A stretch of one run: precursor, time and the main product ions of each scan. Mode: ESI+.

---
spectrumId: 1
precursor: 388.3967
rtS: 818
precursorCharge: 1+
masses: [91.0545, 92.0581, 296.3323, 297.3356, 388.3954]
heights: [49, 2, 41, 3, 100]

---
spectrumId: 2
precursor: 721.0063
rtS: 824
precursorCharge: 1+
masses: [64.9785, 104.9931, 186.9961, 187.9977, 228.9833, 229.9879, 268.9975, 269.9987, 351.0000, 392.9904, 393.9940, 433.0024, 434.0028, 474.9941, 515.0085, 516.0094, 556.9958, 597.0072]
heights: [10, 11, 5, 4, 100, 5, 50, 9, 3, 68, 3, 16, 3, 18, 5, 3, 7, 5]

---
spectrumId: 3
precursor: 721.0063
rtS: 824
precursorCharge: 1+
masses: [104.9941, 186.9941, 228.9829, 268.9962, 269.9996, 351.0008, 392.9896, 433.0059, 434.0139, 474.9937, 515.0074, 516.0121, 517.0142, 556.9964, 557.9952, 597.0162, 598.0149, 638.9984, 640.0029, 679.0092, 680.0168, 720.9967]
heights: [10, 8, 32, 31, 9, 4, 72, 28, 10, 100, 24, 16, 3, 80, 11, 7, 6, 46, 6, 4, 3, 6]

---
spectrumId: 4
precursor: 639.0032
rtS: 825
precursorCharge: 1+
masses: [64.9772, 104.9917, 186.9947, 228.9828, 268.9987, 270.0009, 392.9894, 433.0107, 474.9896]
heights: [10, 10, 6, 100, 26, 5, 16, 2, 3]

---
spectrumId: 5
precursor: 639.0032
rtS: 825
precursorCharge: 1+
masses: [186.9965, 228.9829, 268.9991, 270.0021, 271.0041, 350.9956, 392.9886, 393.9926, 433.0025, 434.0063, 474.9915, 475.0656, 475.9942, 515.0079, 516.0055, 517.0113, 556.9937, 557.9930, 639.0009]
heights: [11, 71, 24, 5, 2, 4, 100, 4, 22, 7, 51, 3, 2, 14, 9, 5, 19, 2, 3]

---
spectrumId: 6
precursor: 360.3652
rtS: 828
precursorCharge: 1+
masses: [65.0379, 91.0546, 92.0581, 268.3008, 269.3025, 360.3636]
heights: [3, 100, 3, 69, 4, 99]

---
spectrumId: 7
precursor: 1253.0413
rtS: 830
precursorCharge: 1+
masses: [186.9924, 268.9977, 389.3929, 433.0026, 474.9912, 515.0078, 516.0153, 597.0112, 679.0080, 680.0236, 761.0156, 762.0292, 843.0196, 844.0276, 925.0233, 926.0237, 1007.0255, 1008.0247, 1009.0044, 1059.1141, 1089.0200, 1171.0271]
heights: [27, 35, 5, 34, 10, 56, 4, 46, 43, 10, 100, 3, 94, 20, 85, 9, 62, 21, 8, 3, 24, 9]

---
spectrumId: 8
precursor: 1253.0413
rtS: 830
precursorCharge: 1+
masses: [104.9894, 433.0073, 515.0053, 597.0120, 679.0101, 761.0157, 762.0211, 843.0191, 844.0225, 885.0115, 925.0249, 926.0267, 926.6317, 982.9644, 1007.0239, 1089.0265, 1089.5328, 1090.0277, 1171.0286, 1172.0194]
heights: [10, 17, 13, 27, 29, 41, 7, 96, 28, 4, 100, 14, 2, 7, 73, 72, 8, 19, 51, 10]

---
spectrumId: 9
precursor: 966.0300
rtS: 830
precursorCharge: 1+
masses: [104.9941, 186.9933, 228.9814, 268.9982, 270.0052, 350.9977, 392.9885, 433.0050, 434.0051, 474.9927, 515.0078, 516.0096, 556.9962, 597.0106, 638.9984, 679.0121, 680.0189, 721.0056, 761.0131, 843.0199, 844.0203, 925.0215]
heights: [9, 18, 4, 60, 11, 9, 10, 51, 6, 12, 100, 21, 17, 26, 9, 28, 4, 8, 13, 15, 4, 7]

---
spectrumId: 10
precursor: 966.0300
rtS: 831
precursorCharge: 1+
masses: [186.9940, 268.9973, 351.0020, 392.9894, 433.0034, 434.0067, 474.9919, 515.0073, 556.9949, 597.0112, 598.0124, 638.9987, 679.0128, 680.0150, 721.0085, 761.0153, 762.0118, 803.0094, 843.0187, 844.0238, 925.0161, 926.0233]
heights: [5, 33, 5, 9, 41, 6, 5, 100, 10, 44, 9, 10, 34, 13, 7, 45, 12, 9, 49, 9, 35, 10]

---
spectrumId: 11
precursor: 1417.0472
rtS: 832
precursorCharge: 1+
masses: [268.9944, 433.0043, 515.0125, 597.0002, 598.0024, 639.0073, 680.0119, 761.0078, 843.0101, 925.0215, 926.9835, 1007.0151, 1089.0201, 1089.0748, 1171.0376]
heights: [58, 5, 33, 57, 17, 11, 13, 26, 77, 100, 28, 70, 59, 13, 18]

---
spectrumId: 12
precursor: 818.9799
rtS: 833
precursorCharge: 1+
masses: [244.9537, 245.9592, 268.9984, 269.9995, 351.0024, 408.9640, 409.9532, 433.0078, 490.9636, 492.1119, 515.0075, 517.0018, 546.3504, 573.0833, 620.9763, 731.3939]
heights: [56, 10, 100, 17, 9, 31, 7, 26, 43, 5, 11, 11, 12, 4, 9, 12]

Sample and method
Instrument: 6560 Q-TOF LC/MS
Study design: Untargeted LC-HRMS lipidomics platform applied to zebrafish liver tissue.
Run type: pooled QC
Study: Lipidomics of zebrafish liver tissues
